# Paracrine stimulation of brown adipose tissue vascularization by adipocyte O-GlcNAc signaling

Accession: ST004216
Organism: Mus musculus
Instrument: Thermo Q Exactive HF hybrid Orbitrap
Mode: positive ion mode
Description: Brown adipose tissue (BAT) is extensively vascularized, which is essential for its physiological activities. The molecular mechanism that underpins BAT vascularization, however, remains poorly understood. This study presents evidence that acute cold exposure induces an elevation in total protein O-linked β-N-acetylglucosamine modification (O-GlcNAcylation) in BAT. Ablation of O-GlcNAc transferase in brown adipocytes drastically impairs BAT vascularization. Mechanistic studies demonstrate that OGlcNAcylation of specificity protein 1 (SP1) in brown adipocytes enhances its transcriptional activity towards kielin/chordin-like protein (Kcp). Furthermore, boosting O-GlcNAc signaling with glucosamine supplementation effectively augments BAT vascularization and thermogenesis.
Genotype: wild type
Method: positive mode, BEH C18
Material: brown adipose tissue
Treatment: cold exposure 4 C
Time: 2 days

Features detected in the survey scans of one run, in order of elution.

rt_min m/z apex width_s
9.47 323.189 1.1e6 2
9.47 302.254 1.1e6 6
9.47 512.504 1.0e6 2
9.47 570.419 9.3e5 2
9.47 275.186 8.4e5 2
9.47 432.282 8.0e5 2
9.47 311.257 5.9e5 2
9.47 194.115 5.5e5 7
9.47 293.196 5.3e5 2
9.47 367.216 3.7e5 2
9.47 270.243 3.5e5 3
9.48 280.254 3.4e6 3
9.48 581.502 3.2e6 3
9.48 544.338 1.9e6 3
9.48 302.235 1.4e6 4
9.48 303.244 7.5e5 3
9.48 586.392 7.2e5 2
9.48 189.164 4.2e5 8
9.48 165.128 3.6e5 7
9.48 179.143 3.5e5 9
9.49 295.224 1.8e6 2
9.49 255.232 1.2e6 3
9.49 280.654 8.1e5 2
9.49 280.246 6.1e5 6
9.49 280.283 5.4e5 5
9.49 302.942 4.3e5 5
9.50 515.314 4.4e6 3
9.50 407.275 3.7e6 3
9.50 523.300 2.7e6 3
9.50 275.135 1.3e6 3
9.50 546.904 1.1e6 4
9.50 522.802 1.1e6 2
9.50 284.676 1.0e6 2
9.50 124.085 9.4e5 3
9.50 399.286 9.3e5 3
9.50 277.669 8.3e5 2
9.50 184.073 5.7e5 3
9.50 149.133 5.2e5 9
9.50 279.944 4.5e5 7
9.50 124.334 3.3e5 2
9.50 417.259 3.2e5 2
9.51 480.309 5.2e6 3
9.51 276.652 4.0e6 3
9.51 275.633 3.0e6 3
9.51 528.309 2.5e6 3
9.51 991.672 2.5e6 2
9.51 296.146 1.9e6 3
9.51 415.261 1.7e6 3
9.51 462.298 1.3e6 3
9.51 124.083 1.2e6 3
9.51 507.325 1.0e6 2
9.51 414.763 9.9e5 4
9.51 284.140 8.6e5 2
9.51 259.631 4.6e5 2
9.51 538.915 3.4e5 3
9.52 156.138 1.5e6 7
9.52 128.107 8.4e5 7
9.52 276.634 6.3e5 2
9.52 554.890 5.8e5 3
9.52 163.148 4.5e5 9
9.52 81.070 3.8e5 10
9.52 323.305 3.8e5 6
9.53 337.274 5.0e6 2
9.53 70.065 4.1e6 5
9.53 281.262 3.0e6 5
9.53 318.219 3.0e6 7
9.53 476.275 2.3e6 2
9.53 198.185 2.3e6 7
9.53 184.170 2.2e6 6
9.53 170.154 1.6e6 7
9.53 224.201 1.2e6 7
9.53 142.123 1.2e6 7
9.53 210.185 1.2e6 7
9.53 270.279 1.2e6 2
9.53 95.086 1.1e6 10
9.53 410.265 9.9e5 3
9.53 281.257 9.7e5 5
9.53 438.379 9.1e5 5
9.53 494.290 9.0e5 2
9.53 443.334 8.4e5 5
9.53 526.432 8.3e5 6
9.53 482.406 8.0e5 5
9.53 70.316 7.5e5 7
9.53 336.747 7.2e5 2
9.53 182.154 7.2e5 6
9.53 91.054 7.2e5 9
9.53 386.251 7.1e5 3
9.53 165.164 6.8e5 7
9.53 238.217 6.7e5 7
9.53 255.629 6.6e5 2
9.53 570.458 5.5e5 5
9.53 547.406 5.4e5 4
9.53 487.361 5.1e5 5
9.53 161.133 5.0e5 6
9.53 181.159 5.0e5 4
9.53 193.159 4.9e5 5
9.53 312.290 4.4e5 6
9.53 278.971 4.0e5 5
9.53 377.326 4.0e5 6
9.53 281.564 4.0e5 4
9.53 114.091 3.8e5 7
9.53 167.143 3.6e5 6
9.53 275.123 3.5e5 2
9.53 137.133 3.4e5 11
9.53 151.148 3.3e5 8
9.53 364.216 5.0e6 4
9.53 325.321 4.8e6 7
9.53 286.271 2.4e6 4
9.53 425.266 2.2e6 2
9.53 168.614 2.1e6 4
9.53 75.560 1.8e6 4
9.53 100.112 1.5e6 13
9.53 348.238 1.4e6 4
9.53 379.191 1.4e6 4
9.53 75.561 1.3e6 4
9.53 420.311 1.2e6 2
9.53 403.284 1.2e6 2
9.53 196.170 1.1e6 5
9.53 70.315 1.0e6 7
9.53 159.609 9.5e5 3
9.53 197.635 9.1e5 3
9.53 297.279 9.0e5 3
9.53 439.367 6.7e5 2
9.53 179.180 6.4e5 5
9.53 212.201 5.7e5 7
9.53 384.184 5.2e5 3
9.53 121.101 4.7e5 9
9.53 614.484 4.6e5 4
9.53 83.086 4.1e5 4
9.53 311.306 4.0e5 6
9.53 175.148 4.0e5 9
9.53 168.138 3.8e5 5
9.53 105.070 3.7e5 9
9.53 75.811 3.6e5 4
9.53 182.985 3.4e5 14
9.54 84.960 5.0e6 14
9.54 299.237 4.1e6 3
9.54 380.188 3.8e6 3
9.54 290.245 1.5e6 3
9.54 145.955 1.0e6 15
9.54 399.308 7.5e5 6
9.54 438.865 6.2e5 3
9.54 213.167 4.5e5 4
9.54 139.963 3.9e5 5
9.54 336.183 3.6e5 5
9.55 131.962 1.9e6 15
9.55 401.266 1.4e6 2
9.55 127.979 9.5e5 6
9.55 297.290 4.1e5 3
9.55 177.620 3.6e5 3
9.55 151.097 3.5e5 7
9.56 104.107 1.9e6 8
9.56 289.641 1.6e6 2
9.56 379.284 1.0e6 2
9.56 76.076 8.9e5 3
9.56 118.979 8.2e5 4
9.56 394.353 8.1e5 6
9.56 350.326 5.9e5 5
9.56 396.311 5.8e5 2
9.56 163.988 5.4e5 6
9.56 88.968 4.3e5 6
9.57 541.330 2.2e6 2
9.57 341.179 2.1e6 3
9.57 357.151 2.0e6 3
9.57 431.767 1.7e6 2
9.57 288.142 1.6e6 2
9.57 549.316 1.2e6 2
9.57 272.666 1.1e6 2
9.57 289.660 1.1e6 3
9.57 241.216 8.3e5 2
9.57 285.221 8.2e5 2
9.57 130.587 7.9e5 3
9.57 281.671 7.8e5 2
9.57 533.341 6.9e5 2
9.57 130.589 5.6e5 2
9.57 560.312 5.0e5 3
9.57 141.031 4.5e5 26
9.57 136.954 4.1e5 15
9.57 361.147 3.6e5 2
9.57 439.255 3.4e5 7
9.57 87.082 3.4e5 4
9.57 341.187 3.3e5 3
9.58 321.240 5.0e6 3
9.58 299.258 3.6e6 3
9.58 197.120 2.1e6 2
9.58 457.793 1.7e6 2
9.58 465.780 1.2e6 2
9.58 449.805 7.7e5 2
9.58 239.237 7.2e5 3
9.58 466.535 4.9e5 3
9.58 135.117 3.9e5 9
9.59 316.284 1.6e6 3
9.59 259.631 1.5e6 3
9.59 409.204 1.3e6 3
9.59 281.247 1.2e6 3
9.59 374.258 1.2e6 3
9.59 439.237 1.2e6 2
9.59 267.617 1.1e6 2
9.59 436.770 1.1e6 3
9.59 419.767 8.0e5 2
